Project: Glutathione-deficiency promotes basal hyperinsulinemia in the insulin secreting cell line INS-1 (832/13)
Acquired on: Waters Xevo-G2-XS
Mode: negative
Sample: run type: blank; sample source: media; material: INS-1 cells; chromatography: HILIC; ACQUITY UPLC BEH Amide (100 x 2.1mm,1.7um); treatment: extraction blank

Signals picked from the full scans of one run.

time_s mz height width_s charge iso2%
261 1028.773 4.4e3 2 - -
261 139.975 4.3e3 4 - -
261 1160.720 4.3e3 3 - -
261 902.749 4.3e3 3 - -
261 804.772 4.2e3 4 - -
261 976.780 4.2e3 3 - -
261 255.254 4.2e3 1 - -
261 339.262 4.1e3 2 - -
261 1000.726 3.8e3 3 - -
261 802.779 3.6e3 3 - -
261 1042.786 3.6e3 2 - -
261 433.906 3.6e3 3 - -
261 900.762 3.6e3 3 - -
261 1196.674 3.5e3 3 - -
261 633.117 3.5e3 2 - -
261 1098.701 3.5e3 3 - -
261 608.823 3.4e3 3 - -
261 1002.723 3.3e3 2 - -
261 453.137 3.3e3 2 - -
261 1126.748 3.2e3 2 - -
261 420.932 3.2e3 6 - -
261 978.775 3.2e3 3 - -
262 770.774 3.3e4 4 1 62
262 854.738 2.3e4 4 - -
262 856.735 1.6e4 4 1 36
262 952.715 1.5e4 4 1 74
262 674.796 1.3e4 5 - -
262 756.759 1.2e4 5 - -
262 226.936 1.1e4 4 - -
262 734.834 9.5e3 3 - -
262 1010.757 8.6e3 3 1 87
262 658.779 8.3e3 5 - -
262 1082.717 7.7e3 3 - -
262 342.929 6.1e3 4 - -
262 310.897 6.0e3 5 - -
262 1074.753 5.7e3 3 1 75
262 690.810 5.6e3 4 - -
262 1158.717 4.8e3 3 - -
262 774.772 4.7e3 4 - -
262 1174.734 4.6e3 2 1 -
262 1060.741 4.4e3 3 - -
262 742.741 4.3e3 5 - -
262 1062.739 4.3e3 3 - -
262 962.771 3.7e3 3 - -
262 996.740 3.6e3 3 - -
262 970.725 1.0e4 4 - -
262 846.827 8.5e3 3 1 -
262 1068.705 7.2e3 3 - -
262 1148.676 6.6e3 3 1 98
262 702.807 6.1e3 4 - -
262 630.905 3.9e3 3 - -
262 1036.678 3.3e3 4 - -
262 704.806 3.3e3 4 - -
262 835.887 3.3e3 2 - -
262 735.907 1.1e4 2 1 53
262 299.001 5.6e3 7 1 -
262 833.885 4.2e3 2 - -
262 819.869 3.4e3 2 - -
263 637.929 1.4e4 3 1 45
263 623.911 8.4e3 3 - -
263 721.891 7.1e3 3 - -
263 238.992 4.7e3 5 - -
263 539.950 4.1e4 2 1 33
263 343.998 1.8e4 3 1 20
263 971.795 4.2e3 2 - -
263 973.801 3.9e3 2 - -
263 427.958 2.5e4 2 1 26
263 525.934 2.1e4 3 1 32
263 611.023 6.2e3 2 - -
263 413.941 5.9e3 3 - -
263 957.784 5.4e3 2 - -
263 959.781 4.4e3 2 - -
263 859.806 3.9e3 2 - -
263 625.909 3.8e3 2 - -
263 723.885 3.7e3 3 - -
263 775.850 3.4e3 3 - -
264 531.003 1.6e4 2 1 33
264 628.980 9.2e3 2 1 38
264 513.046 8.7e3 2 1 35
264 329.982 7.7e3 3 - -
264 614.964 6.6e3 2 - -
264 511.920 5.7e3 3 - -
264 597.008 4.6e3 2 - -
264 433.026 4.5e3 2 - -
264 609.895 3.4e3 2 - -
264 518.988 3.4e3 2 - -
264 516.987 1.1e4 2 - -
264 602.077 7.9e3 2 1 45
264 153.061 5.2e3 2 - -
264 499.031 5.1e3 2 - -
264 405.108 3.3e4 2 1 12
264 620.035 1.2e4 1 - -
264 588.060 5.7e3 1 - -
264 622.034 4.3e3 1 - -
264 502.972 3.5e3 2 - -
265 335.383 2.6e4 2 - -
265 340.067 1.5e4 3 - -
265 301.121 1.3e4 3 - -
265 606.020 1.0e4 2 1 -
265 522.056 1.0e4 1 1 -
265 709.063 9.8e3 1 - -
265 351.078 7.7e3 3 1 17
265 339.047 7.4e3 2 - -
265 290.054 6.7e3 3 - -
265 153.058 4.5e3 4 - -
265 347.067 4.4e3 3 - -
265 711.063 4.0e3 1 - -
265 693.101 3.7e3 2 - -
265 216.031 1.2e4 3 - -
265 438.078 5.9e3 3 1 17
265 251.071 3.2e4 6 1 5
265 321.073 4.9e3 3 - -
265 424.166 3.8e3 4 1 -
266 134.046 5.1e3 10 - -
266 331.037 3.6e3 3 - -
266 355.118 1.9e4 3 1 -
266 357.110 3.5e3 3 1 -
267 217.004 3.6e3 3 - -
267 248.993 2.4e4 4 - -
267 168.033 1.2e4 3 - -
267 221.976 1.0e4 6 1 45
267 281.106 5.2e3 13 1 -
267 255.232 7.6e3 6 - -
267 181.025 3.4e3 7 - -
267 206.001 3.2e3 7 - -
268 190.037 1.4e4 9 1 -
268 283.266 3.4e3 2 - -
269 201.025 4.2e4 17 - -
269 212.223 1.5e4 29 - -
269 212.339 3.2e3 17 - -
269 195.135 3.9e3 6 - -
270 146.044 4.4e3 4 - -
270 203.023 5.5e3 15 - -
270 242.044 5.1e3 6 - -
270 217.001 4.2e3 4 - -
271 187.009 7.4e3 13 - -
271 175.017 1.6e4 3 1 -
271 255.235 6.2e3 5 - -
271 116.034 3.6e3 4 - -
271 131.026 4.2e3 3 - -
272 329.135 6.2e3 4 1 -
272 202.026 7.4e3 17 - -
272 209.092 5.2e3 3 - -
272 172.956 7.2e3 9 1 -
273 255.232 6.1e3 7 1 -
273 154.946 3.9e3 9 - -
273 180.116 5.1e3 3 - -
274 156.011 4.8e3 53 - -
274 248.973 1.0e4 9 - -
275 214.071 1.6e4 13 - -
275 375.140 4.8e3 2 - -
276 367.456 2.8e4 2 - -
276 237.090 1.1e4 3 1 -
276 239.071 7.6e3 3 - -
276 173.055 7.1e3 3 - -
276 278.100 4.2e3 2 - -
277 326.124 2.7e4 2 1 -
277 306.087 2.0e4 3 - -
277 236.092 1.9e4 2 - -
277 247.061 1.2e4 3 - -
277 368.466 5.4e3 2 - -
277 147.043 4.7e3 3 - -
277 277.073 4.1e4 3 - -
277 211.129 1.5e4 2 - -
277 185.091 1.2e4 3 - -
277 124.006 1.1e4 2 - -
277 276.076 9.1e3 3 - -
277 141.065 8.9e3 2 1 -
277 210.128 5.7e3 2 - -
277 328.107 4.3e4 2 1 -
277 563.129 7.8e3 2 1 -
277 187.041 7.2e3 2 - -
278 383.420 6.5e3 1 - -
278 443.121 4.0e4 2 1 8
278 511.147 5.1e3 2 - -
278 413.077 4.8e3 2 1 -
278 473.094 4.3e3 1 1 -
278 113.023 1.9e4 3 1 -
278 341.107 1.5e4 3 - -
278 352.943 1.2e4 2 1 22
278 254.967 7.2e3 2 - -
278 177.040 6.4e3 2 - -
278 338.929 6.2e3 2 - -
278 450.917 5.4e3 2 - -
278 264.060 4.5e3 1 - -
278 85.028 4.0e3 3 - -
278 425.109 3.9e3 3 - -
278 436.903 3.5e3 2 - -
279 233.066 1.7e4 1 - -
279 161.044 1.4e4 5 1 -
279 143.034 1.2e4 3 - -
279 131.033 6.7e3 3 - -
279 221.064 6.1e3 2 - -
279 101.023 4.0e3 3 - -
279 303.078 1.7e4 2 1 -
279 410.000 7.7e3 2 1 25
279 285.123 4.8e3 2 - -
279 507.979 4.6e3 2 - -
279 395.987 4.4e3 2 - -
279 312.024 3.7e3 2 - -
